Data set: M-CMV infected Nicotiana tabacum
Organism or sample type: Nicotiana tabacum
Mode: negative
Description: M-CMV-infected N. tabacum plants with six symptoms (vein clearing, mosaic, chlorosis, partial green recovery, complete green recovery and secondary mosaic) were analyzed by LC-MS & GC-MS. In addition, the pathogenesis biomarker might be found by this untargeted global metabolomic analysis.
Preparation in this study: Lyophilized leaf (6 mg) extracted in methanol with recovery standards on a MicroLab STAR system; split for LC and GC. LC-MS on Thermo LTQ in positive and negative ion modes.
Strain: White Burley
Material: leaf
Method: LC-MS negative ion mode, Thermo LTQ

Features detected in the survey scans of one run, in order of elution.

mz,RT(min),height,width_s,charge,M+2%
509.5,5.78,1.4e3,5,-,-
244.3,5.78,1.4e3,3,-,-
675.8,5.78,5.8e3,3,-,-
325.5,5.78,5.5e3,17,-,-
703.5,5.78,3.6e3,3,-,-
387.5,5.78,3.1e3,4,-,-
723.2,5.78,2.9e3,5,-,-
843.6,5.78,2.7e3,9,-,-
607.3,5.78,2.5e3,12,-,-
424.6,5.78,2.3e3,5,-,-
497.5,5.78,1.8e3,5,-,-
705.8,5.78,1.8e3,4,-,-
550.4,5.78,1.6e3,3,-,-
945.7,5.78,1.4e3,2,-,-
662.8,5.79,4.9e3,10,-,-
134.2,5.79,4.0e3,2,-,-
420.6,5.79,3.9e3,3,-,-
507.7,5.79,3.9e3,10,-,-
545.5,5.79,3.7e3,3,-,-
314.3,5.79,3.6e3,6,-,-
181.2,5.79,3.3e3,6,-,-
464.7,5.79,3.3e3,3,-,-
453.6,5.79,2.7e3,6,-,-
524.5,5.79,1.2e3,3,-,-
792.7,5.80,5.3e3,6,1,-
855.7,5.80,4.6e3,6,-,-
484.9,5.80,4.3e3,4,-,-
277.4,5.80,4.1e3,3,-,-
957.5,5.80,2.6e3,5,-,-
539.5,5.80,2.1e3,5,-,-
527.5,5.80,2.0e3,4,-,-
656.7,5.80,2.0e3,5,-,-
361.5,5.80,1.9e3,7,-,-
249.3,5.80,1.8e3,8,-,-
601.5,5.80,1.4e3,3,-,-
905.5,5.80,1.3e3,4,-,-
639.6,5.80,5.0e3,4,-,-
622.8,5.80,4.8e3,9,-,-
381.4,5.80,4.3e3,5,-,-
409.5,5.80,3.8e3,2,-,-
425.7,5.80,3.0e3,6,-,-
326.6,5.80,2.6e3,11,-,-
755.0,5.80,2.1e3,3,-,-
493.8,5.80,2.0e3,7,-,-
813.7,5.80,1.5e3,4,-,-
590.8,5.80,1.2e3,5,-,-
873.0,5.81,5.5e3,5,-,-
687.4,5.81,4.9e3,3,-,-
632.7,5.81,4.7e3,10,-,-
392.4,5.81,4.4e3,6,-,-
930.6,5.81,3.8e3,3,-,-
704.4,5.81,3.6e3,4,-,-
857.3,5.81,3.2e3,4,-,-
630.5,5.81,3.1e3,2,-,-
441.2,5.81,3.1e3,12,-,-
734.8,5.81,2.9e3,4,-,-
391.3,5.81,2.4e3,7,-,-
854.9,5.81,2.2e3,3,-,-
489.4,5.81,2.0e3,6,-,-
587.8,5.81,1.9e3,3,1,-
120.1,5.81,1.3e3,5,-,-
343.5,5.82,4.9e3,4,-,-
228.7,5.82,4.7e3,4,-,-
415.2,5.82,4.4e3,3,-,-
367.4,5.82,4.4e3,8,-,-
787.8,5.82,3.7e3,3,-,-
477.6,5.82,3.6e3,4,-,-
353.3,5.82,3.5e3,9,-,-
520.7,5.82,3.5e3,6,-,-
904.0,5.82,3.2e3,3,-,-
708.8,5.82,2.4e3,4,-,-
523.4,5.82,2.4e3,5,-,-
426.5,5.82,2.0e3,3,-,-
826.7,5.82,1.9e3,7,-,-
488.7,5.82,1.8e3,3,-,-
599.4,5.83,5.9e3,3,-,-
681.6,5.83,4.6e3,6,-,-
775.7,5.83,4.2e3,5,-,-
682.7,5.83,4.1e3,4,1,-
389.2,5.83,3.7e3,18,-,-
970.7,5.83,2.6e3,5,-,-
484.5,5.83,2.5e3,5,-,-
902.4,5.83,2.5e3,4,-,-
817.4,5.83,2.3e3,3,-,-
627.7,5.83,2.2e3,7,-,-
844.6,5.83,2.0e3,5,-,-
467.4,5.83,1.9e3,7,-,-
306.4,5.83,1.7e3,4,-,-
197.2,5.83,1.5e3,7,-,-
961.5,5.83,1.4e3,11,-,-
549.7,5.83,1.3e3,4,-,-
691.2,5.83,5.4e3,2,-,-
656.0,5.83,3.8e3,3,-,-
479.6,5.83,3.6e3,3,-,-
967.4,5.83,2.6e3,4,-,-
215.2,5.83,2.2e3,4,-,-
952.9,5.83,2.0e3,4,-,-
265.3,5.83,2.0e3,9,-,-
739.6,5.83,2.0e3,3,-,-
852.0,5.83,1.8e3,3,-,-
